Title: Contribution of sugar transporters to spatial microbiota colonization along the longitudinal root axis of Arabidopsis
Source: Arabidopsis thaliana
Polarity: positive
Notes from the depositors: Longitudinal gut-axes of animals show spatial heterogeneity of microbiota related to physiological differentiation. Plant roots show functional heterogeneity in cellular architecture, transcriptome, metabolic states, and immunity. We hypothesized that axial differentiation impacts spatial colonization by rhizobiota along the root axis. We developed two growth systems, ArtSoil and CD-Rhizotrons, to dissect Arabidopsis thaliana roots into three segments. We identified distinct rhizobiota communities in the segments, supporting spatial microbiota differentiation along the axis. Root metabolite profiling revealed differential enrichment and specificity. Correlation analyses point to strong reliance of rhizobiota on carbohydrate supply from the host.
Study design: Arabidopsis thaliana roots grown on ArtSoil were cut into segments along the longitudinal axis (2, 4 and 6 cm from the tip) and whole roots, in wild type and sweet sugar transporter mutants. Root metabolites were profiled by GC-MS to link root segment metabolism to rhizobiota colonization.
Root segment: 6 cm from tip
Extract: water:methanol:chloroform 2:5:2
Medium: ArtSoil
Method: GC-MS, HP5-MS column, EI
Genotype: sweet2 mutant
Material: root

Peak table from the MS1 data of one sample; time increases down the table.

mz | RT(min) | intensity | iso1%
196.1 | 15.63 | 2.2e3 | -
175.0 | 15.63 | 2.1e3 | -
105.0 | 15.64 | 1.4e4 | -
204.1 | 15.64 | 1.1e4 | -
218.1 | 15.64 | 9.8e3 | -
191.1 | 15.64 | 6.9e3 | 22
327.3 | 15.64 | 6.0e3 | -
174.0 | 15.64 | 5.9e3 | -
255.1 | 15.64 | 5.1e3 | -
231.1 | 15.64 | 4.5e3 | -
155.0 | 15.64 | 4.2e3 | -
331.1 | 15.64 | 4.1e3 | -
141.0 | 15.64 | 2.9e3 | -
242.1 | 15.64 | 2.5e3 | -
90.0 | 15.64 | 2.5e3 | -
169.0 | 15.64 | 7.5e3 | -
219.1 | 15.64 | 4.9e3 | -
162.0 | 15.64 | 2.4e3 | -
332.1 | 15.64 | 2.4e3 | -
282.1 | 15.70 | 4.1e3 | 27
306.1 | 15.70 | 2.4e3 | -
333.1 | 15.71 | 7.7e3 | 32
292.1 | 15.71 | 6.8e3 | 33
305.1 | 15.71 | 6.6e3 | -
319.1 | 15.71 | 5.9e3 | 32
307.1 | 15.71 | 2.6e3 | -
201.1 | 15.73 | 2.7e3 | 24
249.0 | 15.73 | 2.1e3 | -
234.0 | 15.74 | 1.1e4 | 19
264.0 | 15.74 | 5.8e3 | 28
206.0 | 15.74 | 4.3e3 | -
146.1 | 15.75 | 2.2e3 | -
335.1 | 15.75 | 2.1e3 | 35
143.0 | 15.79 | 5.3e3 | -
144.0 | 15.79 | 4.1e3 | -
232.1 | 15.80 | 3.2e3 | -
366.1 | 15.80 | 2.3e3 | 32
289.1 | 15.87 | 4.8e3 | 32
200.1 | 15.87 | 3.3e3 | -
156.1 | 15.88 | 9.6e3 | -
354.1 | 15.88 | 6.7e3 | 35
155.0 | 15.88 | 4.9e3 | -
128.0 | 15.88 | 3.5e3 | -
334.1 | 15.92 | 2.3e3 | -
333.1 | 15.93 | 5.3e3 | -
292.1 | 15.93 | 2.5e3 | -
188.0 | 15.94 | 3.5e3 | -
173.0 | 15.94 | 4.6e3 | -
116.0 | 15.94 | 4.4e3 | -
359.1 | 15.94 | 7.9e3 | -
374.2 | 15.94 | 7.1e3 | 40
101.0 | 15.94 | 5.5e3 | -
99.0 | 15.94 | 2.5e3 | -
100.0 | 15.95 | 1.3e4 | -
360.1 | 15.95 | 3.3e3 | -
213.1 | 16.00 | 6.7e3 | -
84.0 | 16.00 | 5.2e3 | -
132.0 | 16.00 | 4.2e3 | -
128.0 | 16.00 | 4.0e3 | -
89.0 | 16.00 | 3.5e3 | -
227.0 | 16.00 | 1.5e4 | 25
130.0 | 16.00 | 1.1e4 | -
202.1 | 16.00 | 9.1e3 | -
257.1 | 16.00 | 9.0e3 | -
186.0 | 16.00 | 9.0e3 | -
158.0 | 16.00 | 5.9e3 | -
232.1 | 16.00 | 5.7e3 | -
171.0 | 16.00 | 5.2e3 | -
233.1 | 16.00 | 5.2e3 | -
185.0 | 16.00 | 4.2e3 | -
170.0 | 16.00 | 4.0e3 | -
102.0 | 16.00 | 3.8e3 | -
142.0 | 16.00 | 3.7e3 | -
172.0 | 16.00 | 3.3e3 | -
174.0 | 16.00 | 3.2e3 | -
216.1 | 16.00 | 3.1e3 | -
241.1 | 16.00 | 3.0e3 | -
215.0 | 16.00 | 2.7e3 | -
144.0 | 16.00 | 2.6e3 | -
200.0 | 16.00 | 2.6e3 | -
214.0 | 16.00 | 2.4e3 | -
199.0 | 16.00 | 2.3e3 | -
201.0 | 16.00 | 2.1e3 | -
115.0 | 16.01 | 4.1e3 | -
188.0 | 16.01 | 3.9e3 | -
145.0 | 16.01 | 3.0e3 | -
156.0 | 16.01 | 2.8e3 | -
383.1 | 16.01 | 8.8e3 | 38
187.0 | 16.02 | 4.9e3 | -
311.1 | 16.03 | 2.1e3 | -
410.1 | 16.05 | 2.6e3 | 39
118.0 | 16.05 | 2.5e3 | -
292.0 | 16.05 | 2.1e3 | -
219.1 | 16.05 | 1.4e4 | -
146.1 | 16.05 | 6.4e3 | -
438.2 | 16.05 | 3.0e3 | -
382.2 | 16.05 | 2.4e3 | -
437.2 | 16.06 | 7.3e3 | -
338.1 | 16.06 | 4.7e3 | 26
293.1 | 16.06 | 2.3e3 | -
323.1 | 16.07 | 6.7e3 | -
91.0 | 16.08 | 3.7e3 | -
324.1 | 16.08 | 3.5e3 | 33
322.1 | 16.09 | 1.6e4 | -
262.1 | 16.09 | 6.4e3 | -
248.0 | 16.09 | 3.4e3 | -
277.1 | 16.09 | 4.1e3 | -
119.0 | 16.09 | 4.0e3 | -
291.1 | 16.09 | 3.9e3 | -
351.1 | 16.09 | 3.7e3 | 37
334.1 | 16.09 | 2.1e3 | -
307.1 | 16.10 | 1.1e4 | -
321.1 | 16.10 | 5.2e3 | -
273.0 | 16.10 | 4.0e3 | -
263.0 | 16.10 | 2.5e3 | -
209.0 | 16.10 | 2.4e3 | -
133.0 | 16.10 | 9.8e3 | -
117.0 | 16.10 | 1.3e4 | -
189.0 | 16.10 | 1.0e4 | -
221.1 | 16.10 | 6.6e3 | -
229.1 | 16.10 | 5.7e3 | -
191.1 | 16.10 | 1.4e4 | 21
331.1 | 16.10 | 8.3e3 | -
305.1 | 16.10 | 8.0e3 | -
206.1 | 16.10 | 7.4e3 | -
320.1 | 16.10 | 7.3e3 | -
231.1 | 16.10 | 7.0e3 | -
249.1 | 16.10 | 6.0e3 | -
157.0 | 16.10 | 5.6e3 | -
220.1 | 16.10 | 5.5e3 | -
306.1 | 16.10 | 5.1e3 | -
143.0 | 16.10 | 4.7e3 | -
163.0 | 16.10 | 4.3e3 | -
247.0 | 16.10 | 2.7e3 | -
155.0 | 16.10 | 2.7e3 | -
451.2 | 16.10 | 2.3e3 | 41
169.0 | 16.11 | 1.7e4 | 16
271.1 | 16.11 | 1.6e4 | 27
243.1 | 16.11 | 1.6e4 | 26
203.1 | 16.11 | 4.3e3 | -
332.1 | 16.11 | 4.2e3 | -
230.1 | 16.11 | 3.6e3 | -
345.1 | 16.11 | 2.6e3 | -
333.1 | 16.11 | 2.3e3 | -
222.0 | 16.11 | 2.2e3 | -
177.0 | 16.11 | 2.0e3 | -
319.1 | 16.17 | 3.2e3 | -
245.0 | 16.22 | 2.3e3 | -
103.0 | 16.24 | 1.5e4 | 15
321.1 | 16.24 | 1.3e4 | 36
394.2 | 16.24 | 4.3e3 | -
432.2 | 16.24 | 1.8e4 | -
133.0 | 16.24 | 1.8e4 | -
367.2 | 16.24 | 1.6e4 | 36
441.2 | 16.24 | 1.3e4 | 42
291.1 | 16.24 | 1.2e4 | -
456.2 | 16.24 | 1.1e4 | 47
143.0 | 16.24 | 4.9e3 | -
382.1 | 16.24 | 4.7e3 | 41
292.1 | 16.24 | 4.6e3 | -
206.0 | 16.24 | 4.3e3 | -
161.0 | 16.24 | 3.1e3 | -
190.1 | 16.24 | 3.1e3 | -
203.1 | 16.24 | 2.8e3 | -
177.0 | 16.24 | 2.7e3 | -
320.1 | 16.25 | 1.8e4 | -
433.2 | 16.25 | 1.5e4 | -
149.0 | 16.25 | 1.4e4 | 12
205.1 | 16.25 | 1.0e4 | -
393.2 | 16.25 | 9.2e3 | -
434.2 | 16.25 | 7.3e3 | 43
293.1 | 16.25 | 7.0e3 | 29
189.0 | 16.25 | 4.9e3 | -
343.1 | 16.25 | 4.2e3 | -
243.1 | 16.25 | 4.1e3 | -
230.0 | 16.25 | 3.3e3 | -
157.0 | 16.25 | 3.1e3 | -
419.2 | 16.25 | 2.8e3 | -
135.0 | 16.25 | 2.5e3 | -
304.1 | 16.25 | 2.4e3 | -
215.0 | 16.25 | 2.4e3 | -
507.3 | 16.25 | 7.0e3 | 45
231.0 | 16.25 | 2.6e3 | -
417.1 | 16.26 | 2.6e3 | 36
207.0 | 16.26 | 1.7e4 | 24
341.0 | 16.26 | 9.1e3 | -
295.1 | 16.26 | 5.3e3 | -
342.0 | 16.26 | 3.6e3 | -
429.1 | 16.27 | 1.0e4 | 44
415.1 | 16.27 | 7.4e3 | 36
503.1 | 16.27 | 5.7e3 | -
401.0 | 16.27 | 5.0e3 | 34
327.0 | 16.27 | 3.7e3 | -
504.2 | 16.27 | 3.1e3 | -
431.1 | 16.27 | 3.0e3 | -
461.0 | 16.27 | 2.3e3 | 43
505.1 | 16.27 | 2.3e3 | 36
358.1 | 16.27 | 1.2e4 | 30
325.0 | 16.27 | 3.0e3 | -
232.1 | 16.27 | 1.8e4 | 25
131.0 | 16.29 | 1.2e4 | -
117.0 | 16.36 | 6.0e3 | -
132.0 | 16.36 | 3.6e3 | -
327.2 | 16.36 | 6.4e3 | 29
145.0 | 16.36 | 2.6e3 | -
169.1 | 16.41 | 8.8e3 | 21
129.0 | 16.41 | 9.4e3 | -
103.0 | 16.41 | 8.8e3 | 13
271.1 | 16.41 | 7.5e3 | 29
243.1 | 16.41 | 7.2e3 | 28
191.0 | 16.41 | 6.2e3 | 20
189.0 | 16.41 | 4.2e3 | 24
305.1 | 16.41 | 3.3e3 | -
245.0 | 16.41 | 2.3e3 | -
231.0 | 16.41 | 3.2e3 | -
331.1 | 16.41 | 2.7e3 | -
216.0 | 16.41 | 2.5e3 | -
204.1 | 16.42 | 4.0e3 | -
221.0 | 16.42 | 2.7e3 | -
205.1 | 16.44 | 1.6e4 | 22
157.0 | 16.44 | 4.1e3 | -
262.1 | 16.44 | 3.0e3 | -
229.1 | 16.44 | 3.4e3 | -
97.0 | 16.44 | 3.2e3 | -
89.0 | 16.44 | 2.4e3 | -
83.0 | 16.44 | 2.3e3 | -
290.1 | 16.48 | 8.4e3 | 28
202.0 | 16.50 | 2.4e3 | -
316.1 | 16.50 | 7.3e3 | -
301.1 | 16.50 | 3.1e3 | -
317.1 | 16.50 | 2.7e3 | -
204.1 | 16.55 | 4.2e3 | -
221.0 | 16.56 | 2.9e3 | -
157.1 | 16.59 | 8.3e3 | 15
139.1 | 16.59 | 4.1e3 | 15
155.1 | 16.59 | 3.6e3 | -
111.0 | 16.59 | 2.5e3 | -
126.0 | 16.60 | 5.5e3 | -
97.0 | 16.60 | 3.0e3 | -
229.1 | 16.60 | 2.6e3 | -
319.1 | 16.64 | 6.4e3 | 33
205.1 | 16.64 | 4.3e3 | -
221.1 | 16.68 | 1.2e4 | 22
295.1 | 16.68 | 5.8e3 | 33
281.0 | 16.68 | 5.4e3 | 28
369.1 | 16.68 | 3.7e3 | -
231.1 | 16.69 | 2.1e3 | -
126.1 | 16.69 | 6.8e3 | -
155.0 | 16.69 | 5.2e3 | -
97.1 | 16.69 | 4.6e3 | -
229.1 | 16.69 | 4.0e3 | -
157.1 | 16.70 | 1.1e4 | 14
111.1 | 16.70 | 3.3e3 | -
83.1 | 16.70 | 3.1e3 | -
143.0 | 16.70 | 2.2e3 | -
139.1 | 16.70 | 5.1e3 | 16
324.1 | 16.72 | 2.5e3 | 36
218.1 | 16.75 | 2.7e3 | -
221.1 | 16.78 | 3.8e3 | -
68.1 | 16.86 | 7.4e3 | -
139.1 | 16.86 | 4.1e3 | -
187.1 | 16.86 | 2.6e3 | -
262.2 | 16.86 | 1.9e4 | 22
67.1 | 16.86 | 1.8e4 | -
95.1 | 16.86 | 1.8e4 | -
129.0 | 16.86 | 1.7e4 | -
96.1 | 16.86 | 1.1e4 | -
145.0 | 16.86 | 1.1e4 | -
82.1 | 16.86 | 1.0e4 | -
150.1 | 16.86 | 1.0e4 | -
109.1 | 16.86 | 9.9e3 | -
131.0 | 16.86 | 9.5e3 | -
135.1 | 16.86 | 9.4e3 | -
121.1 | 16.86 | 9.0e3 | -
178.1 | 16.86 | 8.8e3 | -
83.1 | 16.86 | 8.2e3 | -
110.1 | 16.86 | 8.2e3 | -
97.1 | 16.86 | 8.0e3 | -
80.1 | 16.86 | 7.7e3 | -
94.0 | 16.86 | 6.7e3 | -
220.2 | 16.86 | 6.4e3 | -
155.0 | 16.86 | 6.1e3 | -
123.1 | 16.86 | 6.0e3 | -
108.1 | 16.86 | 5.8e3 | -
164.1 | 16.86 | 5.7e3 | -
122.1 | 16.86 | 5.1e3 | -
111.1 | 16.86 | 4.8e3 | -
229.1 | 16.86 | 4.4e3 | 25
409.1 | 16.86 | 4.2e3 | 30
137.1 | 16.86 | 3.8e3 | -
173.1 | 16.86 | 3.6e3 | -
138.1 | 16.86 | 3.4e3 | -
151.1 | 16.86 | 3.1e3 | -
177.1 | 16.86 | 3.0e3 | -
116.0 | 16.86 | 2.9e3 | -
179.1 | 16.86 | 2.4e3 | -
61.0 | 16.86 | 2.4e3 | -
219.1 | 16.86 | 2.3e3 | -
231.1 | 16.86 | 2.2e3 | -
213.1 | 16.86 | 2.1e3 | -
165.1 | 16.86 | 2.1e3 | -
166.1 | 16.86 | 2.1e3 | -
157.1 | 16.87 | 1.1e4 | 18
136.1 | 16.87 | 7.9e3 | -
124.1 | 16.87 | 4.9e3 | -
163.1 | 16.87 | 4.7e3 | -
201.1 | 16.87 | 3.3e3 | -
352.3 | 16.87 | 3.1e3 | 22
146.1 | 16.87 | 3.0e3 | -
143.0 | 16.87 | 2.7e3 | -
171.0 | 16.87 | 2.5e3 | -
152.1 | 16.87 | 2.3e3 | -
234.2 | 16.87 | 2.3e3 | -
215.1 | 16.87 | 2.3e3 | -
199.1 | 16.89 | 4.5e3 | -
84.0 | 16.89 | 4.1e3 | -
132.0 | 16.89 | 6.0e3 | -
98.0 | 16.89 | 4.2e3 | -
222.2 | 16.89 | 4.1e3 | 27
185.0 | 16.89 | 3.5e3 | -
264.2 | 16.90 | 4.2e3 | -
180.1 | 16.90 | 2.7e3 | -
354.3 | 16.90 | 2.4e3 | -
262.1 | 16.91 | 3.5e3 | -
160.1 | 16.91 | 3.4e3 | -
378.1 | 16.91 | 3.1e3 | -
150.1 | 16.91 | 4.3e3 | -
95.1 | 16.92 | 1.5e4 | -
93.1 | 16.92 | 1.2e4 | -
107.1 | 16.92 | 9.7e3 | -
80.1 | 16.92 | 9.4e3 | -
121.1 | 16.92 | 7.6e3 | -
94.1 | 16.92 | 7.1e3 | -
91.0 | 16.92 | 7.0e3 | -
122.1 | 16.92 | 5.8e3 | -
105.0 | 16.92 | 5.1e3 | -
136.1 | 16.92 | 4.5e3 | -
173.1 | 16.92 | 3.5e3 | -
178.1 | 16.92 | 2.4e3 | -
164.1 | 16.92 | 2.3e3 | -
161.1 | 16.92 | 2.2e3 | -
106.0 | 16.92 | 2.1e3 | -
108.1 | 16.92 | 1.1e4 | -
335.2 | 16.92 | 8.6e3 | 28
119.0 | 16.92 | 4.3e3 | -
163.1 | 16.92 | 3.4e3 | -
92.0 | 16.92 | 2.1e3 | -
339.3 | 16.94 | 1.5e4 | -
202.1 | 16.96 | 2.7e3 | -
262.1 | 16.96 | 5.1e3 | -
221.0 | 16.96 | 2.9e3 | -
89.0 | 16.96 | 2.2e3 | -
217.1 | 16.97 | 1.2e4 | -
337.2 | 16.97 | 3.8e3 | 34
189.0 | 16.97 | 3.2e3 | -
393.2 | 16.97 | 2.9e3 | -
365.2 | 16.97 | 2.3e3 | -
103.0 | 16.97 | 7.1e3 | -
364.2 | 16.97 | 4.4e3 | -
394.2 | 16.97 | 3.8e3 | -
305.1 | 16.97 | 3.3e3 | -
395.2 | 16.97 | 2.5e3 | 43
277.1 | 16.97 | 2.1e3 | -
372.2 | 16.99 | 3.2e3 | 36
72.1 | 17.05 | 1.5e4 | -
84.1 | 17.05 | 1.4e4 | -
85.1 | 17.05 | 1.4e4 | -
112.1 | 17.05 | 9.9e3 | -
173.1 | 17.05 | 8.7e3 | -
121.1 | 17.05 | 7.3e3 | 17
174.1 | 17.05 | 6.3e3 | -
96.1 | 17.05 | 6.1e3 | -
223.2 | 17.05 | 6.1e3 | -
91.0 | 17.05 | 4.7e3 | -
339.3 | 17.05 | 4.0e3 | -
110.0 | 17.05 | 3.6e3 | -
163.1 | 17.05 | 3.0e3 | -
88.0 | 17.05 | 2.5e3 | -
141.1 | 17.05 | 2.5e3 | -
200.1 | 17.05 | 2.3e3 | -
175.0 | 17.05 | 2.1e3 | -
171.1 | 17.06 | 1.9e4 | 21
67.1 | 17.06 | 1.8e4 | -
271.2 | 17.06 | 1.5e4 | 26
109.1 | 17.06 | 1.4e4 | -
215.1 | 17.06 | 1.3e4 | -
241.1 | 17.06 | 1.3e4 | -
61.0 | 17.06 | 1.2e4 | 8
105.0 | 17.06 | 1.2e4 | -
89.1 | 17.06 | 1.2e4 | -
99.1 | 17.06 | 1.1e4 | -
188.1 | 17.06 | 1.1e4 | -
327.2 | 17.06 | 1.0e4 | 32
135.1 | 17.06 | 9.9e3 | 17
70.1 | 17.06 | 9.4e3 | -
229.1 | 17.06 | 8.2e3 | -
199.1 | 17.06 | 8.1e3 | -
93.1 | 17.06 | 7.7e3 | -
311.2 | 17.06 | 7.5e3 | 31
107.0 | 17.06 | 6.9e3 | -
